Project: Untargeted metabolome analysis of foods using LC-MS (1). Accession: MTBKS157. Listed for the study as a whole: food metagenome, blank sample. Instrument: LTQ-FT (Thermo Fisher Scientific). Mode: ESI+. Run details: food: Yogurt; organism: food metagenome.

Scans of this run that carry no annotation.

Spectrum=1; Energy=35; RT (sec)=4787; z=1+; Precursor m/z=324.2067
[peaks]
{268.2179, 1.00}

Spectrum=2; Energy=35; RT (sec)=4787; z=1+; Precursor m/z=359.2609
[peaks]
{341.2747, 1.00} {251.2232, 0.21} {265.2368, 0.09} {247.1500, 0.05}

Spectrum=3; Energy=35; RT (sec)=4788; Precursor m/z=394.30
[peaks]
{376.3349, 1.00} {377.2458, 0.48} {363.0054, 0.19} {152.9070, 0.19}
{363.6505, 0.16} {296.7879, 0.15} {345.2046, 0.14} {341.4111, 0.13}
{315.2885, 0.13} {148.8991, 0.12} {353.1486, 0.12} {369.0992, 0.10}
{275.3055, 0.07} {119.0187, 0.07} {336.1826, 0.07} {241.2684, 0.06}
{348.9337, 0.05} {346.2925, 0.04} {156.1531, 0.04}

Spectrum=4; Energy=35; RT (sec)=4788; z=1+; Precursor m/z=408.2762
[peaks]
{341.2009, 1.00} {390.2747, 0.79} {323.1973, 0.68} {314.8097, 0.46}
{169.1241, 0.40} {359.1637, 0.30} {303.2054, 0.24} {237.1816, 0.21}
{243.1489, 0.19} {372.1640, 0.16} {164.8879, 0.14} {222.8502, 0.12}
{321.1858, 0.11} {212.9977, 0.09} {225.0865, 0.08} {342.9308, 0.06}

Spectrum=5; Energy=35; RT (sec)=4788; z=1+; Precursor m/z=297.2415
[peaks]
{279.1506, 1.00} {239.0703, 0.09} {197.0123, 0.08}

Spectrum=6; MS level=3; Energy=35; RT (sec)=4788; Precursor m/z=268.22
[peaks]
{212.0633, 1.00} {252.0218, 0.04}

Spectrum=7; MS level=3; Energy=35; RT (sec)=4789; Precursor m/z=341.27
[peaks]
{323.3573, 1.00} {145.0609, 0.18} {233.3169, 0.15} {251.1147, 0.14}
{172.9880, 0.10} {135.1271, 0.09} {120.9741, 0.08} {247.3914, 0.07}
{257.3658, 0.06} {305.1422, 0.06} {273.2854, 0.05} {159.0139, 0.05}
{151.0398, 0.04} {269.2098, 0.04}

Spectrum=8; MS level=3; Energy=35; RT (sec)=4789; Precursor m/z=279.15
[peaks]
{261.2274, 1.00} {221.0953, 0.58} {243.2613, 0.39} {135.1336, 0.28}
{168.9299, 0.20} {237.2707, 0.19} {154.9677, 0.15} {177.0561, 0.14}
{161.0741, 0.10} {233.0473, 0.10} {133.0877, 0.09} {97.0918, 0.09}
{165.0773, 0.08} {235.3114, 0.08} {209.0427, 0.08} {121.1337, 0.08}
{216.4532, 0.07} {158.9290, 0.07} {182.8968, 0.07} {104.9758, 0.05}
{147.0321, 0.05} {93.0995, 0.04} {229.0873, 0.04} {175.2822, 0.04}
{215.2688, 0.04} {125.1184, 0.04}

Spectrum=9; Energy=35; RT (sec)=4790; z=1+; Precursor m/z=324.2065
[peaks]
{268.1738, 1.00}

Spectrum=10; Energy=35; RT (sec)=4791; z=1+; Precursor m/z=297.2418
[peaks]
{279.2064, 1.00} {239.1139, 0.08} {261.2806, 0.06} {197.1022, 0.05}
{255.2495, 0.04}

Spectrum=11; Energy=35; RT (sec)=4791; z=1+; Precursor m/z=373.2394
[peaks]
{355.2587, 1.00} {279.2098, 0.25} {284.2985, 0.19} {265.1810, 0.09}
{337.2082, 0.08} {228.8250, 0.08} {327.0292, 0.08} {197.1021, 0.06}
{342.3242, 0.05} {227.0328, 0.05} {299.2512, 0.04}

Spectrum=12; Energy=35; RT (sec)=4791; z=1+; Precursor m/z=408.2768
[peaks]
{390.2449, 1.00} {391.3145, 0.25} {323.0919, 0.20} {366.9215, 0.18}
{399.4008, 0.15} {354.9677, 0.15} {377.4306, 0.14} {337.3939, 0.12}
{373.3768, 0.10} {358.6909, 0.10} {339.2431, 0.09} {359.3542, 0.08}
{157.0360, 0.08} {298.7775, 0.07} {313.2604, 0.07} {318.9632, 0.07}
{224.9674, 0.06} {310.3419, 0.06} {363.8353, 0.06} {379.3337, 0.05}
{253.2689, 0.05} {158.8560, 0.05} {173.0244, 0.04}
